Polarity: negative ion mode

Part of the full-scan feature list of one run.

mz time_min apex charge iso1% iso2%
208.828 16.00 1.7e1 - - -
126.931 16.00 8.6e0 - - -
493.362 16.00 5.1e0 - - -
407.280 16.02 1.6e1 - - -
725.412 16.02 8.8e0 - - -
197.811 16.03 2.5e1 - - -
135.899 16.03 1.6e1 - - -
307.762 16.03 7.4e0 - - -
805.625 16.05 2.9e1 - - -
409.284 16.05 2.4e1 - - -
713.197 16.05 2.4e1 - - -
272.791 16.05 1.9e1 - - -
222.842 16.05 1.5e1 - - -
705.450 16.05 1.4e1 - - -
306.753 16.05 1.4e1 - - -
169.872 16.05 1.2e1 - - -
241.800 16.05 9.9e0 - - -
406.271 16.06 3.4e1 - - -
715.403 16.06 7.1e0 - - -
114.936 16.07 2.3e1 - - -
714.187 16.08 1.2e1 - - -
109.939 16.08 7.4e0 - - -
135.902 16.08 1.7e1 - - -
132.929 16.09 5.0e0 - - -
102.946 16.10 1.7e1 - - -
162.839 16.10 1.6e1 - - -
272.794 16.10 1.4e1 - - -
806.652 16.10 1.3e1 - - -
697.499 16.10 9.1e0 - - -
695.572 16.10 7.1e0 - - -
125.931 16.11 3.8e1 - - -
424.387 16.11 1.6e1 - - -
197.805 16.12 1.8e1 - - -
737.575 16.12 7.5e0 - - -
485.295 16.13 2.7e1 - - -
132.994 16.13 7.1e0 - - -
206.829 16.13 5.1e0 - - -
308.757 16.14 2.1e1 - - -
325.192 16.15 3.5e1 1 32 -
485.303 16.16 3.4e1 - - -
433.342 16.16 1.6e1 - - -
208.828 16.17 1.5e1 - - -
637.159 16.17 1.3e1 - - -
141.925 16.17 9.2e0 - - -
222.844 16.18 1.7e1 - - -
523.348 16.18 7.8e0 - - -
407.274 16.19 2.0e1 - - -
182.993 16.19 1.3e1 - - -
887.708 16.19 8.9e0 - - -
126.928 16.19 6.9e0 - - -
198.871 16.19 2.4e1 - - -
162.845 16.19 1.7e1 - - -
713.196 16.19 1.7e1 - - -
183.856 16.19 1.1e1 - - -
293.184 16.20 3.8e1 - - -
120.910 16.20 6.1e0 - - -
184.867 16.21 2.5e1 - - -
714.192 16.22 2.0e1 - - -
482.336 16.22 1.7e1 - - -
199.806 16.22 1.5e1 - - -
202.865 16.22 1.0e1 - - -
358.719 16.22 9.1e0 - - -
387.697 16.22 6.7e0 - - -
669.512 16.23 1.2e1 - - -
585.389 16.24 8.1e0 - - -
222.852 16.24 7.1e0 - - -
325.188 16.24 2.3e1 - - -
583.394 16.25 1.3e1 - - -
510.357 16.25 7.1e0 - - -
118.930 16.26 1.8e1 - - -
667.507 16.26 1.6e1 - - -
599.415 16.26 9.1e0 - - -
118.900 16.27 1.5e1 - - -
197.863 16.27 1.4e1 - - -
102.937 16.28 1.5e1 - - -
120.905 16.28 7.1e0 - - -
805.637 16.29 3.4e1 - - -
715.185 16.30 1.4e1 - - -
409.291 16.30 7.1e0 - - -
925.248 16.30 3.0e1 - - -
808.373 16.30 9.3e0 - - -
441.237 16.30 7.4e0 - - -
743.441 16.31 1.9e1 - - -
459.331 16.31 1.4e1 - - -
339.207 16.31 1.3e1 - - -
842.454 16.31 5.1e0 - - -
195.816 16.32 2.3e1 - - -
627.450 16.32 1.9e1 - - -
263.170 16.33 2.8e1 - - -
806.631 16.33 2.2e1 - - -
667.539 16.33 1.9e1 - - -
197.813 16.34 3.6e1 - - -
713.198 16.34 2.3e1 1 48 -
744.420 16.35 5.1e0 - - -
114.935 16.35 1.7e1 - - -
164.842 16.35 1.0e1 - - -
160.847 16.36 2.5e1 - - -
178.845 16.36 1.1e1 - - -
713.186 16.37 3.0e1 - - -
162.846 16.37 2.7e1 - - -
467.322 16.37 2.1e1 - - -
691.549 16.37 1.2e1 - - -
232.825 16.38 6.1e0 - - -
325.185 16.39 3.0e1 - - -
697.527 16.39 1.1e1 - - -
222.852 16.39 1.1e1 - - -
209.834 16.39 4.1e0 - - -
114.939 16.40 1.5e1 - - -
711.511 16.40 9.2e0 - - -
574.451 16.41 2.9e1 - - -
681.532 16.41 1.8e1 - - -
835.428 16.41 5.1e0 - - -
574.441 16.42 2.9e1 - - -
816.510 16.42 1.1e1 - - -
1003.276 16.42 1.0e1 - - -
293.186 16.43 3.3e1 - - -
901.675 16.43 2.8e1 - - -
160.843 16.43 2.7e1 - - -
509.369 16.43 1.9e1 - - -
118.924 16.43 1.4e1 - - -
197.813 16.44 3.4e1 - - -
925.236 16.44 3.1e1 - - -
485.284 16.44 3.0e1 - - -
457.320 16.44 9.1e0 - - -
433.331 16.44 7.1e0 - - -
916.685 16.45 7.1e0 - - -
184.868 16.46 2.2e1 - - -
123.904 16.46 1.1e1 - - -
263.168 16.46 2.8e1 - - -
125.932 16.46 2.8e1 - - -
758.452 16.46 1.9e1 - - -
887.697 16.47 1.8e1 1 54 -
216.854 16.47 1.5e1 - - -
162.843 16.49 3.2e1 - - -
236.825 16.49 1.2e1 - - -
241.796 16.49 4.9e0 - - -
681.536 16.50 2.0e1 - - -
655.466 16.50 1.8e1 - - -
141.924 16.50 7.1e0 - - -
153.875 16.50 5.6e0 - - -
901.688 16.51 3.8e1 - - -
485.292 16.51 2.9e1 - - -
437.332 16.52 1.7e1 - - -
118.902 16.52 1.1e1 - - -
195.816 16.52 3.3e1 - - -
160.846 16.53 3.0e1 - - -
510.337 16.53 1.0e1 - - -
524.359 16.54 3.6e1 - - -
120.997 16.54 2.9e1 - - -
656.510 16.54 6.2e0 - - -
339.203 16.55 1.2e1 - - -
445.296 16.55 9.1e0 - - -
145.925 16.55 8.1e0 - - -
670.523 16.55 8.1e0 - - -
711.493 16.56 3.3e1 - - -
184.863 16.56 2.3e1 - - -
125.928 16.56 2.2e1 - - -
806.644 16.57 3.8e1 - - -
197.811 16.57 3.8e1 - - -
216.854 16.57 1.1e1 - - -
201.858 16.58 3.6e1 - - -
164.832 16.58 7.1e0 - - -
406.280 16.59 3.2e1 - - -
714.203 16.59 1.8e1 - - -
655.515 16.59 1.0e1 - - -
737.604 16.59 9.1e0 - - -
901.701 16.60 3.3e1 - - -
218.827 16.60 2.4e1 - - -
759.620 16.60 1.8e1 - - -
198.866 16.60 1.7e1 - - -
713.481 16.61 3.7e1 - - -
195.811 16.61 2.7e1 - - -
712.524 16.61 1.2e1 - - -
715.494 16.62 1.4e1 - - -
637.175 16.62 1.0e1 - - -
425.102 16.63 8.1e0 - - -
220.829 16.64 1.3e1 - - -
789.473 16.64 7.1e0 - - -
806.633 16.65 3.6e1 - - -
202.862 16.65 1.2e1 - - -
695.543 16.66 2.2e1 - - -
903.677 16.66 1.9e1 - - -
801.610 16.66 6.1e0 - - -
198.873 16.67 1.3e1 - - -
437.348 16.68 1.3e1 - - -
182.989 16.68 1.0e1 - - -
118.932 16.68 8.1e0 - - -
339.207 16.68 1.8e1 - - -
915.675 16.69 1.2e1 - - -
728.516 16.69 8.7e0 - - -
527.393 16.69 6.1e0 - - -
236.819 16.70 1.3e1 - - -
114.938 16.70 1.2e1 - - -
525.428 16.70 7.1e0 - - -
715.180 16.71 7.1e0 - - -
201.861 16.72 2.9e1 - - -
125.930 16.72 2.0e1 - - -
669.503 16.72 1.7e1 - - -
197.857 16.72 1.3e1 - - -
135.900 16.73 1.6e1 - - -
